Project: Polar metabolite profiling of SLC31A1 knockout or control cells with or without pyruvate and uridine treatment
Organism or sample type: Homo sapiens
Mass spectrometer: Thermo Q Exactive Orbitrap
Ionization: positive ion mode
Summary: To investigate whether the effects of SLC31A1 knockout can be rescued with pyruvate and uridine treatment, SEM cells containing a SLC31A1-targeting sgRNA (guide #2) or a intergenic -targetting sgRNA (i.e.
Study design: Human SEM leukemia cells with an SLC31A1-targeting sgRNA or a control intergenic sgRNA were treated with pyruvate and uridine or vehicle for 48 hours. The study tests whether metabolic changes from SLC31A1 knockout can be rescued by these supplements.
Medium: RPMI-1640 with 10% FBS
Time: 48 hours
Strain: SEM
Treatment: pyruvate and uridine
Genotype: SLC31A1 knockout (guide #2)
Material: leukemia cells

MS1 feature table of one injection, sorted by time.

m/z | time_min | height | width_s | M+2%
188.055 | 2.75 | 9.3e4 | 40 | -
118.050 | 2.75 | 9.2e4 | 18 | -
182.092 | 2.75 | 9.0e4 | 51 | -
174.112 | 2.75 | 8.9e4 | 35 | -
135.055 | 2.75 | 8.3e4 | 77 | -
528.179 | 2.75 | 7.0e4 | 6 | -
148.087 | 2.75 | 6.4e4 | 42 | -
136.112 | 2.75 | 6.2e4 | 42 | -
169.089 | 2.75 | 5.5e4 | 21 | -
167.094 | 2.78 | 1.9e5 | 14 | -
128.051 | 2.78 | 1.8e5 | 14 | -
162.103 | 2.78 | 1.4e5 | 31 | -
202.107 | 2.78 | 1.3e5 | 48 | -
339.081 | 2.78 | 7.5e4 | 33 | -
194.045 | 2.78 | 5.9e4 | 27 | -
224.103 | 2.78 | 5.1e4 | 22 | -
146.980 | 2.80 | 3.3e5 | 40 | -
214.090 | 2.80 | 2.1e5 | 42 | -
74.060 | 2.80 | 1.3e5 | 28 | -
123.040 | 2.80 | 5.9e4 | 12 | -
75.055 | 2.80 | 4.7e4 | 17 | -
273.060 | 2.83 | 2.5e5 | 12 | -
197.092 | 2.83 | 2.4e5 | 45 | -
134.081 | 2.83 | 2.3e5 | 21 | -
170.045 | 2.83 | 1.8e5 | 45 | -
211.071 | 2.83 | 1.6e5 | 62 | -
278.113 | 2.83 | 1.4e5 | 37 | -
167.076 | 2.83 | 1.3e5 | 19 | -
243.097 | 2.83 | 9.1e4 | 40 | -
153.091 | 2.83 | 7.5e4 | 70 | -
396.084 | 2.83 | 6.6e4 | 27 | -
194.092 | 2.83 | 5.7e4 | 34 | -
237.087 | 2.83 | 5.5e4 | 46 | -
271.092 | 2.85 | 2.7e5 | 34 | -
196.060 | 2.85 | 2.2e5 | 48 | -
268.129 | 2.85 | 2.0e5 | 40 | -
278.074 | 2.85 | 1.2e5 | 19 | -
188.128 | 2.85 | 1.1e5 | 33 | -
268.960 | 2.85 | 9.3e4 | 30 | -
216.050 | 2.85 | 9.2e4 | 16 | -
103.955 | 2.85 | 7.5e4 | 15 | -
221.092 | 2.85 | 6.1e4 | 45 | -
159.113 | 2.85 | 6.0e4 | 24 | -
233.915 | 2.85 | 4.4e4 | 17 | -
193.133 | 2.85 | 4.1e4 | 15 | -
304.299 | 2.88 | 4.0e5 | 33 | -
554.104 | 2.88 | 1.7e5 | 32 | -
524.096 | 2.88 | 1.2e5 | 40 | -
202.180 | 2.88 | 1.2e5 | 42 | -
198.076 | 2.88 | 1.2e5 | 49 | -
141.055 | 2.88 | 1.2e5 | 15 | -
166.105 | 2.88 | 1.1e5 | 17 | -
248.077 | 2.88 | 8.5e4 | 21 | -
280.128 | 2.88 | 7.8e4 | 31 | -
90.055 | 2.88 | 7.6e4 | 31 | -
142.123 | 2.88 | 7.5e4 | 63 | -
180.065 | 2.88 | 7.2e4 | 31 | -
500.876 | 2.88 | 7.1e4 | 21 | -
171.065 | 2.88 | 6.2e4 | 11 | -
298.139 | 2.88 | 5.1e4 | 13 | -
499.882 | 2.88 | 4.9e4 | 10 | -
230.102 | 2.88 | 4.9e4 | 19 | -
99.055 | 2.88 | 4.5e4 | 11 | -
238.118 | 2.88 | 4.3e4 | 17 | -
270.103 | 2.90 | 5.7e4 | 15 | -
197.128 | 2.90 | 4.9e4 | 15 | -
218.081 | 2.90 | 4.8e4 | 11 | -
369.091 | 2.90 | 4.8e4 | 27 | -
296.123 | 2.93 | 1.0e5 | 52 | -
128.143 | 2.93 | 6.4e4 | 79 | -
163.133 | 2.93 | 4.1e4 | 11 | -
141.066 | 2.95 | 3.2e5 | 30 | -
120.065 | 2.95 | 3.1e5 | 72 | -
192.087 | 2.95 | 2.9e5 | 16 | -
170.117 | 2.95 | 2.2e5 | 33 | -
445.107 | 2.95 | 9.0e4 | 43 | -
172.116 | 2.95 | 8.4e4 | 70 | -
472.914 | 2.95 | 8.3e4 | 13 | -
228.098 | 2.95 | 6.2e4 | 12 | -
164.082 | 2.95 | 5.7e4 | 37 | -
385.068 | 2.95 | 5.0e4 | 15 | -
297.107 | 2.98 | 3.9e5 | 48 | -
498.879 | 2.98 | 2.4e5 | 28 | -
218.102 | 2.98 | 2.1e5 | 31 | -
185.044 | 2.98 | 1.6e5 | 18 | -
253.082 | 2.98 | 1.4e5 | 39 | -
128.071 | 2.98 | 1.3e5 | 64 | -
288.191 | 2.98 | 1.1e5 | 37 | -
170.092 | 2.98 | 1.1e5 | 25 | -
229.154 | 2.98 | 8.9e4 | 54 | -
287.123 | 2.98 | 8.5e4 | 61 | -
281.112 | 2.98 | 7.1e4 | 36 | -
268.081 | 2.98 | 6.8e4 | 40 | -
289.102 | 2.98 | 5.1e4 | 12 | -
662.018 | 2.98 | 4.7e4 | 7 | -
910.845 | 3.00 | 2.8e5 | 19 | -
239.102 | 3.00 | 2.5e5 | 33 | -
215.139 | 3.00 | 1.6e5 | 27 | -
644.063 | 3.00 | 1.3e5 | 15 | -
912.842 | 3.00 | 1.1e5 | 18 | -
626.009 | 3.00 | 6.4e4 | 18 | -
253.128 | 3.00 | 5.9e4 | 18 | -
246.170 | 3.03 | 3.2e5 | 27 | -
340.112 | 3.03 | 2.4e5 | 34 | -
303.070 | 3.03 | 1.8e5 | 19 | -
184.084 | 3.03 | 1.7e5 | 21 | -
250.093 | 3.03 | 9.7e4 | 19 | -
243.112 | 3.03 | 9.5e4 | 10 | -
483.907 | 3.03 | 8.3e4 | 22 | -
294.108 | 3.03 | 6.8e4 | 55 | -
263.096 | 3.03 | 5.9e4 | 12 | -
279.058 | 3.05 | 2.7e5 | 16 | -
188.092 | 3.05 | 2.4e5 | 40 | -
894.845 | 3.05 | 2.0e5 | 16 | 50
97.076 | 3.05 | 1.1e5 | 18 | -
382.069 | 3.05 | 9.7e4 | 47 | -
900.853 | 3.05 | 9.4e4 | 13 | -
596.035 | 3.05 | 8.7e4 | 15 | -
268.118 | 3.05 | 6.6e4 | 27 | -
204.123 | 3.05 | 6.1e4 | 10 | -
298.110 | 3.05 | 5.8e4 | 31 | -
224.055 | 3.05 | 5.5e4 | 30 | -
206.102 | 3.05 | 5.1e4 | 21 | -
162.076 | 3.08 | 3.4e5 | 22 | -
136.087 | 3.08 | 2.4e5 | 21 | -
194.117 | 3.08 | 1.3e5 | 91 | -
158.081 | 3.08 | 1.1e5 | 66 | -
911.848 | 3.08 | 1.1e5 | 16 | -
147.076 | 3.08 | 7.7e4 | 16 | -
88.112 | 3.08 | 5.2e4 | 22 | -
126.055 | 3.10 | 2.4e5 | 38 | -
167.094 | 3.10 | 1.7e5 | 27 | -
548.010 | 3.10 | 1.7e5 | 18 | -
140.071 | 3.10 | 1.5e5 | 34 | -
327.117 | 3.10 | 1.1e5 | 36 | -
267.097 | 3.10 | 1.0e5 | 57 | -
532.015 | 3.10 | 8.6e4 | 18 | -
599.056 | 3.10 | 8.2e4 | 16 | -
444.378 | 3.10 | 6.8e4 | 70 | -
223.108 | 3.10 | 5.2e4 | 10 | -
97.652 | 3.10 | 5.2e4 | 7 | -
185.082 | 3.12 | 3.0e5 | 15 | -
905.889 | 3.12 | 2.6e5 | 18 | 37
595.043 | 3.12 | 1.9e5 | 16 | -
523.955 | 3.12 | 1.7e5 | 21 | -
185.079 | 3.12 | 1.1e5 | 27 | -
187.071 | 3.12 | 1.0e5 | 18 | -
157.069 | 3.12 | 9.0e4 | 59 | -
154.086 | 3.12 | 7.7e4 | 45 | -
97.102 | 3.12 | 6.2e4 | 9 | -
139.039 | 3.12 | 6.2e4 | 38 | -
246.097 | 3.12 | 4.9e4 | 21 | -
159.076 | 3.15 | 2.2e5 | 56 | -
160.097 | 3.15 | 9.9e4 | 27 | -
114.055 | 3.15 | 8.0e4 | 34 | -
285.108 | 3.15 | 7.0e4 | 38 | -
187.107 | 3.15 | 6.2e4 | 9 | -
116.071 | 3.15 | 6.1e4 | 71 | -
245.113 | 3.15 | 5.6e4 | 15 | -
120.067 | 3.17 | 2.8e5 | 6 | -
271.045 | 3.17 | 2.7e5 | 22 | -
343.128 | 3.17 | 1.6e5 | 10 | -
124.039 | 3.17 | 1.4e5 | 41 | -
259.128 | 3.17 | 1.2e5 | 41 | -
255.097 | 3.17 | 1.2e5 | 16 | -
311.087 | 3.17 | 6.8e4 | 27 | -
161.165 | 3.17 | 5.9e4 | 10 | -
685.014 | 3.17 | 5.8e4 | 26 | -
230.102 | 3.17 | 5.4e4 | 25 | -
139.050 | 3.20 | 1.9e5 | 41 | -
329.097 | 3.20 | 1.8e5 | 18 | -
208.108 | 3.20 | 1.7e5 | 60 | -
169.061 | 3.20 | 1.6e5 | 21 | -
153.066 | 3.20 | 1.3e5 | 85 | -
217.070 | 3.20 | 1.1e5 | 19 | -
213.098 | 3.20 | 1.0e5 | 110 | -
484.900 | 3.20 | 1.0e5 | 24 | -
142.050 | 3.20 | 9.8e4 | 27 | -
272.060 | 3.20 | 9.3e4 | 12 | -
232.118 | 3.20 | 8.6e4 | 44 | -
257.113 | 3.20 | 8.2e4 | 33 | -
184.108 | 3.20 | 6.9e4 | 28 | -
327.034 | 3.20 | 6.8e4 | 12 | -
310.110 | 3.20 | 6.6e4 | 28 | -
199.071 | 3.20 | 6.2e4 | 61 | -
422.976 | 3.20 | 5.9e4 | 24 | -
241.118 | 3.20 | 5.5e4 | 28 | -
780.582 | 3.20 | 5.1e4 | 22 | -
258.097 | 3.20 | 5.0e4 | 33 | -
143.154 | 3.20 | 4.7e4 | 13 | -
173.092 | 3.20 | 4.6e4 | 10 | -
846.896 | 3.22 | 2.8e5 | 15 | 27
479.944 | 3.22 | 2.2e5 | 53 | -
193.078 | 3.22 | 2.1e5 | 13 | -
119.060 | 3.22 | 1.5e5 | 29 | -
306.081 | 3.22 | 1.5e5 | 19 | -
199.108 | 3.22 | 1.2e5 | 42 | -
121.040 | 3.22 | 1.2e5 | 28 | -
216.134 | 3.22 | 1.1e5 | 22 | -
154.073 | 3.22 | 1.1e5 | 25 | -
200.092 | 3.22 | 8.2e4 | 56 | -
377.162 | 3.22 | 7.4e4 | 12 | -
169.086 | 3.22 | 6.6e4 | 37 | -
385.048 | 3.22 | 6.2e4 | 22 | -
108.068 | 3.22 | 5.9e4 | 18 | -
196.108 | 3.22 | 5.9e4 | 12 | -
84.508 | 3.22 | 5.5e4 | 10 | -
270.103 | 3.22 | 5.4e4 | 12 | -
184.074 | 3.22 | 5.1e4 | 10 | -
168.065 | 3.25 | 3.7e5 | 55 | -
101.071 | 3.25 | 3.5e5 | 25 | -
373.122 | 3.25 | 2.2e5 | 19 | -
202.071 | 3.25 | 1.8e5 | 28 | -
288.070 | 3.25 | 1.1e5 | 19 | -
289.074 | 3.25 | 8.3e4 | 12 | -
226.118 | 3.25 | 6.9e4 | 21 | -
131.060 | 3.25 | 6.8e4 | 46 | -
263.069 | 3.25 | 6.6e4 | 19 | -
816.639 | 3.25 | 6.0e4 | 15 | -
457.302 | 3.25 | 4.0e4 | 32 | -
120.068 | 3.27 | 3.8e5 | 13 | -
302.050 | 3.27 | 2.3e5 | 19 | -
245.065 | 3.27 | 2.2e5 | 19 | -
211.088 | 3.27 | 2.0e5 | 21 | -
165.066 | 3.27 | 1.8e5 | 32 | -
177.066 | 3.27 | 1.5e5 | 29 | -
212.103 | 3.27 | 8.9e4 | 28 | -
461.357 | 3.27 | 8.8e4 | 86 | -
185.076 | 3.27 | 7.9e4 | 13 | -
187.060 | 3.27 | 7.6e4 | 24 | -
278.144 | 3.27 | 7.1e4 | 29 | -
107.060 | 3.27 | 6.8e4 | 31 | -
259.092 | 3.27 | 5.9e4 | 15 | -
270.061 | 3.27 | 5.7e4 | 34 | -
109.076 | 3.27 | 5.5e4 | 40 | -
193.133 | 3.27 | 5.4e4 | 37 | -
185.102 | 3.30 | 4.1e5 | 6 | -
152.070 | 3.30 | 3.2e5 | 12 | -
323.103 | 3.30 | 2.3e5 | 12 | -
185.027 | 3.30 | 1.8e5 | 7 | -
185.105 | 3.30 | 1.6e5 | 13 | -
234.133 | 3.30 | 1.4e5 | 63 | -
260.076 | 3.30 | 8.0e4 | 53 | -
138.079 | 3.30 | 7.5e4 | 33 | -
315.088 | 3.30 | 6.4e4 | 18 | -
313.143 | 3.30 | 6.3e4 | 182 | -
210.092 | 3.30 | 5.1e4 | 18 | -
80.049 | 3.30 | 5.0e4 | 25 | -
347.143 | 3.30 | 5.0e4 | 16 | -
84.508 | 3.30 | 4.7e4 | 10 | -
219.057 | 3.30 | 4.2e4 | 9 | -
260.113 | 3.30 | 4.0e4 | 12 | -
474.008 | 3.32 | 3.1e5 | 19 | -
284.124 | 3.32 | 5.5e4 | 38 | -
188.099 | 3.32 | 5.2e4 | 12 | -
124.076 | 3.32 | 4.3e4 | 25 | -
449.968 | 3.35 | 1.4e5 | 66 | -
269.046 | 3.35 | 8.4e4 | 9 | -
196.080 | 3.35 | 6.9e4 | 41 | -
380.166 | 3.35 | 6.6e4 | 83 | -
242.066 | 3.35 | 5.7e4 | 46 | -
142.123 | 3.35 | 5.7e4 | 18 | -
375.090 | 3.35 | 5.3e4 | 18 | -
381.019 | 3.35 | 5.3e4 | 24 | -
174.102 | 3.35 | 4.5e4 | 22 | -
235.007 | 3.37 | 1.0e5 | 18 | -
134.060 | 3.37 | 8.1e4 | 19 | -
377.144 | 3.37 | 7.5e4 | 21 | -
371.314 | 3.37 | 5.3e4 | 38 | -
262.092 | 3.37 | 5.0e4 | 15 | -
163.133 | 3.37 | 4.4e4 | 68 | -
748.610 | 3.37 | 4.0e4 | 7 | -
115.039 | 3.39 | 4.6e4 | 12 | -
438.377 | 3.39 | 4.2e4 | 75 | -
95.060 | 3.42 | 1.8e5 | 28 | -
269.113 | 3.42 | 1.6e5 | 58 | -
131.034 | 3.42 | 1.6e5 | 16 | -
241.150 | 3.42 | 4.1e4 | 35 | -
428.950 | 3.44 | 5.7e4 | 27 | -
449.980 | 3.44 | 5.4e4 | 46 | -
182.066 | 3.44 | 3.9e4 | 7 | -
150.055 | 3.47 | 9.1e4 | 70 | -
270.315 | 3.47 | 7.6e4 | 49 | -
412.935 | 3.47 | 7.6e4 | 68 | -
243.061 | 3.47 | 5.3e4 | 61 | -
179.064 | 3.47 | 4.8e4 | 71 | -
446.232 | 3.47 | 4.5e4 | 6 | -
432.278 | 3.47 | 4.4e4 | 21 | -
681.475 | 3.47 | 4.4e4 | 9 | -
334.076 | 3.49 | 4.6e4 | 19 | -
255.098 | 3.49 | 4.1e4 | 27 | -
226.118 | 3.49 | 3.7e4 | 44 | -
196.097 | 3.49 | 3.4e4 | 24 | -
171.076 | 3.52 | 2.7e5 | 43 | -
115.050 | 3.52 | 4.3e4 | 37 | -
90.547 | 3.52 | 3.0e4 | 30 | -
256.968 | 3.54 | 5.8e4 | 19 | -
111.493 | 3.54 | 4.2e4 | 59 | -
487.004 | 3.54 | 4.2e4 | 22 | -
274.092 | 3.54 | 4.1e4 | 15 | -
841.941 | 3.57 | 4.1e5 | 56 | -
257.065 | 3.57 | 2.0e5 | 71 | -
445.951 | 3.57 | 1.5e5 | 28 | -
843.939 | 3.57 | 1.2e5 | 49 | -
229.118 | 3.57 | 9.7e4 | 46 | -
143.154 | 3.57 | 4.2e4 | 21 | -
753.553 | 3.57 | 3.4e4 | 10 | -
664.454 | 3.57 | 3.3e4 | 34 | -
161.165 | 3.59 | 3.9e4 | 28 | -
158.117 | 3.59 | 3.2e4 | 16 | -
244.081 | 3.59 | 3.0e4 | 22 | -
199.027 | 3.62 | 5.0e4 | 25 | -
171.185 | 3.62 | 3.0e4 | 12 | -
140.034 | 3.64 | 5.7e4 | 21 | -
196.126 | 3.64 | 4.2e4 | 102 | -
258.061 | 3.64 | 3.9e4 | 83 | -
142.086 | 3.64 | 3.7e4 | 35 | -
718.569 | 3.64 | 3.0e4 | 27 | -
230.066 | 3.66 | 2.3e5 | 43 | -
140.126 | 3.66 | 4.0e4 | 56 | -
326.252 | 3.66 | 3.4e4 | 43 | -
681.476 | 3.66 | 3.2e4 | 16 | -
150.112 | 3.69 | 1.6e5 | 15 | -
209.102 | 3.69 | 5.3e4 | 37 | -
446.227 | 3.69 | 4.9e4 | 25 | -
198.149 | 3.69 | 4.3e4 | 37 | -
80.049 | 3.69 | 3.3e4 | 10 | -
446.009 | 3.71 | 1.6e5 | 44 | -
179.081 | 3.71 | 1.6e5 | 31 | -
842.943 | 3.71 | 1.4e5 | 46 | -
869.937 | 3.71 | 1.1e5 | 155 | -
211.118 | 3.71 | 6.6e4 | 19 | -
114.055 | 3.71 | 5.2e4 | 40 | -
217.082 | 3.71 | 4.0e4 | 22 | -
368.423 | 3.71 | 3.4e4 | 27 | -
159.113 | 3.71 | 3.2e4 | 22 | -
258.074 | 3.74 | 1.9e5 | 66 | -
178.050 | 3.74 | 5.6e4 | 43 | -
245.194 | 3.74 | 3.4e4 | 38 | -
308.279 | 3.74 | 3.2e4 | 24 | -
175.144 | 3.74 | 3.0e4 | 13 | -
277.200 | 3.74 | 2.9e4 | 7 | -
215.102 | 3.76 | 3.1e5 | 72 | -
154.050 | 3.76 | 1.9e5 | 28 | -
265.062 | 3.76 | 8.8e4 | 44 | -
272.087 | 3.76 | 4.5e4 | 15 | -
403.303 | 3.76 | 4.4e4 | 64 | -
270.103 | 3.76 | 4.1e4 | 44 | -
199.071 | 3.76 | 4.1e4 | 55 | -
290.268 | 3.76 | 4.0e4 | 68 | -
230.248 | 3.76 | 3.3e4 | 7 | -
259.081 | 3.79 | 3.9e5 | 68 | -
268.104 | 3.79 | 3.3e5 | 27 | -
132.102 | 3.79 | 3.8e4 | 30 | -
351.081 | 3.79 | 3.5e4 | 24 | -
258.095 | 3.79 | 2.9e4 | 28 | -
74.060 | 3.81 | 4.1e5 | 9 | -
215.066 | 3.81 | 5.7e4 | 66 | -
131.060 | 3.81 | 3.2e4 | 10 | -
206.083 | 3.81 | 3.1e4 | 24 | -
446.002 | 3.84 | 8.9e4 | 15 | -
128.034 | 3.84 | 3.3e4 | 24 | -
246.060 | 3.84 | 2.9e4 | 19 | -
270.097 | 3.86 | 1.3e5 | 50 | -
185.165 | 3.86 | 3.4e4 | 31 | -
137.046 | 3.86 | 3.4e4 | 15 | -
310.110 | 3.86 | 3.0e4 | 10 | -
341.096 | 3.89 | 1.7e5 | 71 | -
369.108 | 3.89 | 4.3e4 | 33 | -
118.065 | 3.89 | 3.5e4 | 10 | -
178.035 | 3.89 | 3.4e4 | 19 | -
180.078 | 3.89 | 3.2e4 | 16 | -
295.092 | 3.89 | 3.1e4 | 22 | -
257.091 | 3.91 | 2.1e5 | 64 | -
256.968 | 3.91 | 7.8e4 | 24 | -
260.084 | 3.91 | 5.7e4 | 58 | -
335.005 | 3.91 | 5.7e4 | 19 | -
285.053 | 3.91 | 5.3e4 | 28 | -
228.232 | 3.91 | 4.9e4 | 213 | -
144.175 | 3.91 | 4.8e4 | 49 | -
445.728 | 3.91 | 4.6e4 | 49 | -
176.070 | 3.91 | 4.4e4 | 59 | -
154.044 | 3.91 | 4.1e4 | 22 | -
315.174 | 3.91 | 3.8e4 | 10 | -
217.107 | 3.91 | 3.4e4 | 35 | -
432.278 | 3.91 | 3.0e4 | 13 | -
257.095 | 3.94 | 7.6e4 | 55 | -
286.139 | 3.94 | 4.0e4 | 7 | -
90.108 | 3.96 | 6.8e4 | 22 | -
146.045 | 3.96 | 5.8e4 | 15 | -
413.782 | 3.96 | 3.7e4 | 22 | -
257.099 | 3.98 | 4.0e4 | 21 | -
157.097 | 4.01 | 3.3e5 | 31 | -
151.086 | 4.01 | 2.6e5 | 69 | -
257.062 | 4.01 | 2.5e5 | 61 | -
144.085 | 4.01 | 1.1e5 | 22 | -
257.185 | 4.01 | 8.5e4 | 43 | -
158.190 | 4.01 | 7.8e4 | 30 | -
164.055 | 4.01 | 5.5e4 | 19 | -
269.076 | 4.01 | 4.1e4 | 21 | -
